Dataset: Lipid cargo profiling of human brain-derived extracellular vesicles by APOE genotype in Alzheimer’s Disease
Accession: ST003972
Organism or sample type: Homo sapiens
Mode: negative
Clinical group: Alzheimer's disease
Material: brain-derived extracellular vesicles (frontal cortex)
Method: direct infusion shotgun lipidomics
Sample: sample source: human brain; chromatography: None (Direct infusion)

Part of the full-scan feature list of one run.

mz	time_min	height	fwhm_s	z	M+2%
877.656	0.38	5.9e4	12	-	-
779.521	0.39	6.1e4	4	-	-
890.603	0.39	6.0e4	6	-	-
652.384	0.39	5.7e4	5	-	-
870.661	0.41	6.1e4	6	-	-
839.643	0.41	5.6e4	10	-	-
790.598	0.41	5.2e4	7	-	-
845.632	0.41	5.1e4	7	-	-
631.211	0.42	5.9e4	17	-	-
756.556	0.42	5.9e4	5	-	-
715.306	0.42	5.5e4	8	-	-
634.337	0.43	5.4e4	11	-	-
828.505	0.43	5.2e4	6	-	-
627.533	0.43	5.1e4	8	-	-
874.584	0.44	5.6e4	10	-	-
764.538	0.44	5.6e4	10	-	-
724.530	0.44	5.4e4	6	-	-
696.374	0.44	4.9e4	7	-	-
620.358	0.45	5.8e4	18	-	-
878.631	0.45	5.2e4	7	-	-
617.358	0.45	4.3e4	5	-	-
823.629	0.46	5.8e4	4	-	-
755.580	0.46	5.6e4	5	-	-
870.948	0.47	5.9e4	5	-	-
728.526	0.47	5.5e4	6	-	-
614.529	0.47	5.4e4	5	-	-
854.522	0.47	5.1e4	5	-	-
575.124	0.47	4.8e4	3	-	-
838.597	0.47	4.8e4	6	-	-
821.519	0.48	5.4e4	5	-	-
711.480	0.48	5.0e4	6	-	-
611.097	0.48	3.8e4	5	-	-
891.607	0.49	5.3e4	5	-	-
652.384	0.51	5.9e4	7	-	-
578.276	0.51	5.6e4	10	-	-
557.336	0.51	4.2e4	3	-	-
902.547	0.51	4.0e4	4	-	-
781.573	0.51	5.8e4	19	-	-
558.315	0.51	4.8e4	3	-	-
700.603	0.51	4.3e4	4	-	-
735.522	0.57	6.0e4	17	-	-
711.627	0.57	5.9e4	4	-	-
874.675	0.57	5.9e4	11	-	-
739.006	0.58	6.0e4	5	-	-
779.522	0.58	5.9e4	10	-	-
661.548	0.58	4.8e4	5	-	-
845.632	0.59	5.9e4	12	-	-
556.341	0.59	5.5e4	3	-	-
564.295	0.59	5.4e4	10	-	-
918.544	0.59	4.6e4	3	-	-
805.504	0.61	5.6e4	8	-	-
811.570	0.61	5.4e4	5	-	-
614.529	0.61	5.2e4	4	-	-
830.593	0.64	6.0e4	15	-	-
854.503	0.64	5.9e4	7	-	-
821.519	0.64	4.8e4	4	-	-
671.467	0.64	5.8e4	11	-	-
578.276	0.64	5.8e4	6	-	-
845.612	0.64	5.5e4	7	-	-
870.516	0.64	4.4e4	4	-	-
939.838	0.65	5.3e4	4	-	-
746.513	0.69	5.5e4	14	-	-
770.572	0.69	5.4e4	10	-	-
756.556	0.70	5.7e4	6	-	-
700.603	0.70	5.0e4	7	-	-
787.733	0.71	4.2e4	5	-	-
762.508	0.71	5.7e4	10	-	-
842.552	0.72	5.3e4	3	-	-
886.510	0.76	5.5e4	8	-	-
739.005	0.78	5.6e4	14	-	-
652.384	0.78	5.3e4	7	-	-
811.570	0.78	5.2e4	9	-	-
727.493	0.78	4.9e4	4	-	-
647.467	0.78	6.0e4	6	-	-
740.524	0.78	6.0e4	3	-	-
854.503	0.78	5.9e4	3	-	-
805.504	0.78	5.8e4	24	-	-
743.488	0.78	5.4e4	7	-	-
711.627	0.79	5.4e4	3	-	-
724.529	0.79	5.3e4	9	-	-
735.522	0.80	5.9e4	14	-	-
832.515	0.80	5.1e4	9	-	-
890.672	0.80	4.9e4	5	-	-
801.513	0.81	5.4e4	9	-	-
787.735	0.81	4.2e4	4	-	-
711.480	0.82	5.2e4	3	-	-
578.275	0.82	5.1e4	3	-	-
676.384	0.86	5.2e4	6	-	-
783.537	0.86	4.9e4	7	-	-
736.406	0.86	4.5e4	4	-	-
847.628	0.87	5.8e4	7	-	-
594.380	0.87	5.2e4	5	-	-
842.552	0.88	6.0e4	3	-	-
856.645	0.88	6.0e4	7	-	-
774.966	0.88	5.9e4	9	-	-
872.531	0.88	5.8e4	17	-	-
874.675	0.88	5.1e4	2	-	-
573.495	0.88	4.7e4	5	-	-
787.736	0.88	4.5e4	9	-	-
668.379	0.89	5.8e4	14	-	-
564.295	0.89	4.8e4	7	-	-
753.564	0.89	4.7e4	4	-	-
761.554	0.90	4.5e4	2	-	-
587.319	0.91	5.9e4	8	-	-
877.656	0.93	5.3e4	10	-	-
856.500	0.94	4.2e4	5	-	-
823.566	0.99	6.0e4	8	-	-
886.655	0.99	5.7e4	10	-	-
565.334	0.99	5.1e4	3	-	-
823.532	0.99	5.1e4	5	-	-
727.493	0.99	6.0e4	12	-	-
645.451	0.99	4.4e4	6	-	-
647.467	1.00	6.0e4	10	-	-
902.546	1.00	5.4e4	17	-	-
918.543	1.01	5.0e4	6	-	-
876.939	1.03	4.9e4	8	-	-
557.321	1.04	5.3e4	3	-	-
823.533	1.05	5.0e4	5	-	-
692.379	1.05	5.6e4	9	-	-
796.600	1.06	6.1e4	7	-	-
671.467	1.06	4.7e4	6	-	-
765.526	1.07	5.9e4	28	-	-
819.553	1.07	5.8e4	4	-	-
565.334	1.07	5.4e4	2	-	-
627.533	1.07	5.3e4	13	-	-
743.488	1.08	6.0e4	9	-	-
574.498	1.08	4.7e4	5	-	-
868.536	1.09	5.5e4	17	-	-
814.598	1.09	4.8e4	5	-	-
878.631	1.11	5.7e4	6	-	-
891.672	1.11	3.9e4	3	-	-
887.659	1.12	4.6e4	5	-	-
620.357	1.12	5.9e4	12	-	-
764.538	1.12	5.8e4	5	-	-
711.627	1.12	5.2e4	4	-	-
886.655	1.15	5.8e4	8	-	-
868.953	1.15	5.4e4	2	-	-
811.570	1.17	6.0e4	15	-	-
874.840	1.17	5.2e4	9	-	-
564.295	1.18	4.9e4	8	-	-
715.306	1.18	4.7e4	3	-	-
874.583	1.19	5.9e4	4	-	-
838.596	1.19	5.0e4	11	-	-
655.564	1.19	4.9e4	5	-	-
716.299	1.19	5.1e4	17	-	-
671.467	1.19	4.3e4	5	-	-
830.520	1.20	5.8e4	20	-	-
636.389	1.22	4.8e4	8	-	-
558.315	1.24	5.0e4	9	-	-
805.504	1.25	5.8e4	14	-	-
856.499	1.25	5.8e4	5	-	-
654.364	1.25	5.1e4	4	-	-
787.735	1.25	4.1e4	7	-	-
799.567	1.26	5.3e4	14	-	-
795.520	1.26	5.1e4	5	-	-
594.380	1.26	4.8e4	4	-	-
631.211	1.26	4.3e4	7	-	-
803.582	1.28	5.3e4	10	-	-
601.461	1.29	5.4e4	8	-	-
896.567	1.30	4.7e4	8	-	-
887.658	1.30	4.4e4	6	-	-
904.950	1.30	4.3e4	4	-	-
740.985	1.30	4.2e4	4	-	-
876.938	1.31	5.8e4	4	-	-
674.368	1.31	4.4e4	4	-	-
968.946	1.32	5.9e4	6	-	-
975.836	1.32	5.8e4	7	-	-
796.600	1.32	5.6e4	9	-	-
659.243	1.32	5.5e4	10	-	-
868.952	1.32	5.5e4	7	-	-
764.538	1.32	4.9e4	3	-	-
819.616	1.33	5.7e4	6	-	-
878.631	1.33	5.4e4	6	-	-
727.475	1.33	4.6e4	5	-	-
965.562	1.34	5.9e4	4	-	-
565.334	1.34	5.7e4	10	-	-
560.300	1.34	5.5e4	6	-	-
819.538	1.34	5.4e4	4	-	-
810.947	1.34	4.8e4	9	-	-
698.605	1.34	4.7e4	4	-	-
794.951	1.34	4.7e4	5	-	-
774.966	1.34	4.6e4	12	-	-
572.501	1.35	5.1e4	10	-	-
564.295	1.35	5.0e4	7	-	-
736.406	1.36	4.9e4	6	-	-
696.374	1.36	4.5e4	5	-	-
601.324	1.37	6.1e4	20	-	-
737.512	1.37	5.9e4	9	-	-
614.529	1.37	5.0e4	12	-	-
739.005	1.38	5.6e4	10	-	-
823.533	1.38	5.5e4	8	-	-
692.379	1.38	5.0e4	7	-	-
890.603	1.38	4.9e4	5	-	-
682.395	1.38	4.9e4	5	-	-
678.400	1.39	6.0e4	25	-	-
877.656	1.39	5.5e4	13	-	-
591.404	1.39	4.5e4	4	-	-
711.627	1.40	5.1e4	4	-	-
638.368	1.40	4.4e4	9	-	-
678.436	1.40	4.1e4	5	-	-
